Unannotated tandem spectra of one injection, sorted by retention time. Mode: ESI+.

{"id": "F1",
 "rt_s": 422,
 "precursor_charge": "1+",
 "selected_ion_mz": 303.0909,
 "mz": [55.9348, 178.0076, 179.9870, 180.8872, 194.0028, 206.0025, 208.0182, 208.8829, 226.8935, 230.0387, 232.0178, 248.0488, 262.0657, 280.8671],
 "intensity": [11, 6, 6, 10, 9, 38, 6, 50, 100, 7, 8, 42, 11, 29]}

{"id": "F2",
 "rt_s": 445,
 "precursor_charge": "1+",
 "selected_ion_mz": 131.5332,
 "mz": [78.9987, 86.0964, 87.0040, 88.0042, 89.0019, 97.0094, 98.0071, 100.0142, 106.0147, 111.0201, 113.9636, 115.9639, 116.9720, 117.9595],
 "intensity": [3, 4, 12, 100, 23, 92, 21, 3, 8, 4, 4, 24, 6, 5]}

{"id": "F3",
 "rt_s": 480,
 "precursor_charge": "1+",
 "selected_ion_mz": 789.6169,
 "mz": [60.0811, 86.0964, 124.9997, 184.0731, 185.0768, 186.0774],
 "intensity": [3, 11, 6, 100, 11, 3]}

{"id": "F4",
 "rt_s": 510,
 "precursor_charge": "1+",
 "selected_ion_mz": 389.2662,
 "mz": [90.9766, 90.9819, 101.8754, 130.9734, 131.9629, 140.8886, 184.8890, 389.2672],
 "intensity": [17, 3, 3, 2, 3, 3, 16, 100]}

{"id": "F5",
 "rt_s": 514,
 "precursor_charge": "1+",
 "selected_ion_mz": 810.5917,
 "mz": [57.0705, 86.0965, 146.9816, 184.0731, 185.0766, 192.8493, 476.0377, 573.2299, 626.5821, 627.5261, 627.5945, 698.3217, 750.5768, 810.5989],
 "intensity": [4, 68, 87, 100, 4, 4, 5, 4, 18, 5, 5, 5, 5, 5]}

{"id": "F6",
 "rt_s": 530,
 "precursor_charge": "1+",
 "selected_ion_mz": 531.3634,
 "mz": [70.8928, 90.9769, 350.3381, 361.2320, 362.2386, 473.8703, 507.7800, 518.3168, 531.3655],
 "intensity": [5, 5, 5, 57, 5, 5, 6, 5, 100]}

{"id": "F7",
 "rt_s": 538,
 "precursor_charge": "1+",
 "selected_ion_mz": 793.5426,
 "mz": [86.0964, 124.9996, 125.0859, 146.9816, 184.0731, 185.0756, 280.2633, 542.4902, 543.4917, 610.6116, 666.4817, 667.4839, 725.5565, 726.5579],
 "intensity": [72, 4, 3, 51, 100, 4, 4, 86, 17, 6, 54, 15, 34, 9]}

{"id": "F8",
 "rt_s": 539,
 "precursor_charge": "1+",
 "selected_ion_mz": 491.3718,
 "mz": [64.8828, 90.8850, 95.0860, 140.0675, 211.0950, 239.2101, 266.8369, 324.0779, 324.3740, 491.3698],
 "intensity": [5, 6, 7, 8, 7, 7, 8, 7, 9, 100]}

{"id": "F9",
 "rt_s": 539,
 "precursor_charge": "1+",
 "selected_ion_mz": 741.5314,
 "mz": [63.9757, 86.0962, 91.9257, 162.9550, 184.0734, 268.0983, 350.3875, 367.2604, 682.4614],
 "intensity": [5, 47, 6, 39, 100, 6, 7, 7, 20]}

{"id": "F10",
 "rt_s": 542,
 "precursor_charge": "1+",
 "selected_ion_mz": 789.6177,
 "mz": [60.0811, 86.0964, 87.0996, 104.1067, 124.9996, 184.0731, 185.0766, 186.0777],
 "intensity": [2, 12, 1, 1, 5, 100, 11, 2]}

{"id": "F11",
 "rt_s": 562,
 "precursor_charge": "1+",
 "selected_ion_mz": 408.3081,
 "mz": [81.0186, 94.0264, 108.0419, 122.0577, 136.0731, 150.0888, 164.1039, 178.1206, 184.0733, 206.1519, 221.1747, 250.1774, 264.2685, 266.1723],
 "intensity": [100, 38, 13, 8, 10, 11, 14, 11, 46, 9, 24, 63, 17, 16]}

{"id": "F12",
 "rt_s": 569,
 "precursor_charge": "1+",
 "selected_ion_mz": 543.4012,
 "mz": [104.1069, 146.9818, 324.1905, 479.1094, 543.4026],
 "intensity": [25, 6, 3, 13, 100]}

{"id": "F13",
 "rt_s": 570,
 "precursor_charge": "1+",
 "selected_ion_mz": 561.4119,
 "mz": [67.9611, 80.9087, 127.9890, 169.9312, 240.0031, 245.2677, 281.1710, 336.1636, 337.2342, 339.2516, 339.9150, 437.9840, 561.4127],
 "intensity": [1, 1, 1, 1, 1, 1, 17, 1, 2, 5, 1, 1, 100]}

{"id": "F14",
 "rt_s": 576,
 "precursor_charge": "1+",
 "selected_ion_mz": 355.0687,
 "mz": [53.0057, 73.0471, 91.0574, 96.9692, 103.0750, 162.8908, 179.2310, 285.0099, 308.9016, 355.0692],
 "intensity": [5, 15, 100, 6, 50, 6, 6, 45, 10, 45]}

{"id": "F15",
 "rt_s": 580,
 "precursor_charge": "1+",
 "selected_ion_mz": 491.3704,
 "mz": [50.2414, 50.7879, 67.1135, 69.5623, 71.3144, 74.5242, 78.7302, 105.7557, 132.6732, 211.1303, 303.2291, 491.3707],
 "intensity": [3, 2, 3, 3, 3, 3, 3, 3, 3, 100, 16, 30]}

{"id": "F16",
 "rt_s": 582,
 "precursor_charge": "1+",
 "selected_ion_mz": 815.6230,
 "mz": [60.0812, 86.0965, 87.0998, 104.1071, 124.9998, 146.9816, 184.0732, 185.0768, 186.0777],
 "intensity": [2, 11, 1, 1, 5, 1, 100, 12, 2]}

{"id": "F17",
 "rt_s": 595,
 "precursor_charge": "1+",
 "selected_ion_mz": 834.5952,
 "mz": [86.0965, 124.9996, 146.9820, 184.0733, 224.2365, 236.2370, 237.2408, 254.2470, 264.2682, 265.2718, 474.4655, 492.4777, 652.5997, 776.5811],
 "intensity": [25, 4, 13, 100, 7, 69, 8, 8, 46, 3, 7, 23, 19, 12]}

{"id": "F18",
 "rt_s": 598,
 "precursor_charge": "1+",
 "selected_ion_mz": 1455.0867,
 "mz": [60.0812, 72.0989, 86.0965, 146.9816, 166.0567, 184.0732, 471.3292, 514.4600, 638.4522, 697.5200, 935.6260, 1131.9275, 1304.1205],
 "intensity": [2, 2, 18, 11, 2, 100, 3, 9, 8, 7, 2, 2, 3]}

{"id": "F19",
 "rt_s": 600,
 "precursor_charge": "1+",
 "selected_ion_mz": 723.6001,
 "mz": [86.0964, 90.8960, 143.0137, 146.9816, 146.9952, 184.0730, 203.8636, 217.8185, 233.1319, 503.2591, 540.4737, 541.4785, 664.4684, 723.6027],
 "intensity": [14, 4, 4, 7, 4, 7, 4, 4, 4, 5, 20, 5, 8, 100]}

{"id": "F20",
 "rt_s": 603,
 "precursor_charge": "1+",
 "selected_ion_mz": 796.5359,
 "mz": [71.0862, 85.1015, 86.0964, 125.0003, 146.9813, 162.9554, 184.0731, 305.9792, 338.3677, 394.4613, 482.3580, 613.4802, 614.4814, 737.4728],
 "intensity": [3, 3, 45, 5, 27, 5, 100, 5, 3, 3, 3, 25, 4, 12]}

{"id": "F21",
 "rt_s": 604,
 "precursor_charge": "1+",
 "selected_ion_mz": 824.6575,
 "mz": [56.0290, 86.0965, 138.0920, 146.9816, 184.0732, 216.2157, 377.3135, 572.7497, 640.6007, 641.5977, 765.5884],
 "intensity": [2, 21, 3, 10, 100, 3, 3, 2, 5, 5, 3]}

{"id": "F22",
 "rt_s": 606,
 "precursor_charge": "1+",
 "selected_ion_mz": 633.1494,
 "mz": [73.0473, 91.0574, 93.0542, 227.0414, 303.0563, 356.0732, 357.0687, 358.0691, 359.0667, 363.0226, 374.1000, 396.0353, 446.1050, 633.1505],
 "intensity": [8, 65, 10, 10, 9, 7, 25, 23, 26, 8, 8, 7, 7, 100]}

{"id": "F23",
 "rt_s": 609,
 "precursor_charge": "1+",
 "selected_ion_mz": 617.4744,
 "mz": [67.9236, 85.0910, 128.1603, 310.1084, 337.2326, 339.2511, 562.6466, 617.4760],
 "intensity": [5, 4, 4, 4, 16, 22, 6, 100]}

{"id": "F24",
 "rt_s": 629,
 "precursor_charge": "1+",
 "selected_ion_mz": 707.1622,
 "mz": [91.0573, 93.0542, 223.0644, 227.0401, 285.0101, 287.0076, 301.0562, 357.0661, 358.0700, 359.0685, 360.0291, 361.0279, 362.0262, 707.1715],
 "intensity": [100, 27, 13, 19, 11, 20, 19, 53, 32, 20, 12, 28, 12, 61]}

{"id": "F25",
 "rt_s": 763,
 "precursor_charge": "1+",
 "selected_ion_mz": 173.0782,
 "mz": [55.0205, 65.9589, 71.0611, 86.0958, 116.8752, 173.0786],
 "intensity": [5, 8, 9, 6, 6, 100]}

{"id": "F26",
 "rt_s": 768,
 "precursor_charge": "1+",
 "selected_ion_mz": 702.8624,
 "mz": [60.0812, 86.0964, 87.0996, 90.9765, 104.1067, 124.9997, 158.9641, 184.0732, 185.0768, 186.0777, 226.9521],
 "intensity": [2, 12, 2, 1, 2, 6, 1, 100, 15, 2, 3]}

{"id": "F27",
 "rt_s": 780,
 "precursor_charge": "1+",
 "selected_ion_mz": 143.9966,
 "mz": [56.9652, 62.9294, 70.0127, 79.0179, 81.0143, 84.9597, 88.0231, 90.0195, 97.0283, 102.9701, 103.9554, 120.9806, 121.9660, 122.0191],
 "intensity": [14, 4, 11, 100, 2, 11, 70, 2, 2, 4, 2, 3, 25, 3]}

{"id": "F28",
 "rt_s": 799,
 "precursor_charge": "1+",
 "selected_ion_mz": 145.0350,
 "mz": [56.9652, 62.9294, 84.9597, 90.0195, 97.0074, 98.0963, 102.9702, 103.9553, 116.9717, 118.9674, 120.9807, 121.9660, 122.0191, 145.0348],
 "intensity": [3, 8, 71, 4, 10, 3, 24, 4, 3, 4, 18, 45, 100, 3]}

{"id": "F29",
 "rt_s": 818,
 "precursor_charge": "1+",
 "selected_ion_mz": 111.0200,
 "mz": [56.9652, 70.0128, 72.9372, 77.0129, 79.0180, 87.0040, 88.0042, 88.0231, 89.0019, 90.9478, 96.0093, 97.0094, 98.0072, 106.0147],
 "intensity": [32, 4, 2, 3, 48, 71, 97, 50, 22, 2, 13, 100, 21, 8]}

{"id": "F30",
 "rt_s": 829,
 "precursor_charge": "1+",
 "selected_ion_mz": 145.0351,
 "mz": [55.9347, 56.9652, 62.9294, 84.9597, 85.9630, 97.0075, 102.9702, 116.9719, 118.9672, 119.9754, 120.9807, 121.9660, 122.0191, 138.9914],
 "intensity": [2, 5, 3, 100, 2, 6, 33, 4, 5, 2, 28, 16, 69, 4]}

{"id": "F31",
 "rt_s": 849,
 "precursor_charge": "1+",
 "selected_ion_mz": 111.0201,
 "mz": [56.9652, 57.9352, 70.0127, 77.0129, 77.9989, 79.0180, 87.0040, 88.0042, 88.0230, 89.0018, 96.0092, 97.0094, 98.0071, 106.0147],
 "intensity": [31, 2, 4, 3, 3, 44, 51, 100, 39, 21, 9, 99, 21, 6]}

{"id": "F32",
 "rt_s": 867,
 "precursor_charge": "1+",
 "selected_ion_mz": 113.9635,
 "mz": [53.9394, 55.9348, 71.0293, 72.9373, 73.0470, 79.0211, 83.0604, 90.0006, 90.9476, 91.0573, 93.0365, 99.0059, 108.9582, 113.9636],
 "intensity": [2, 26, 4, 26, 17, 2, 3, 3, 17, 100, 3, 2, 7, 3]}

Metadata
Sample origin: Homo sapiens
Mass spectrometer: Q Exactive
Sample: material: serum (NIST SRM 1950); extract: 80% ethanol; dose: dilution factor 1; method: Luna 1.6 um C18 PS
Study: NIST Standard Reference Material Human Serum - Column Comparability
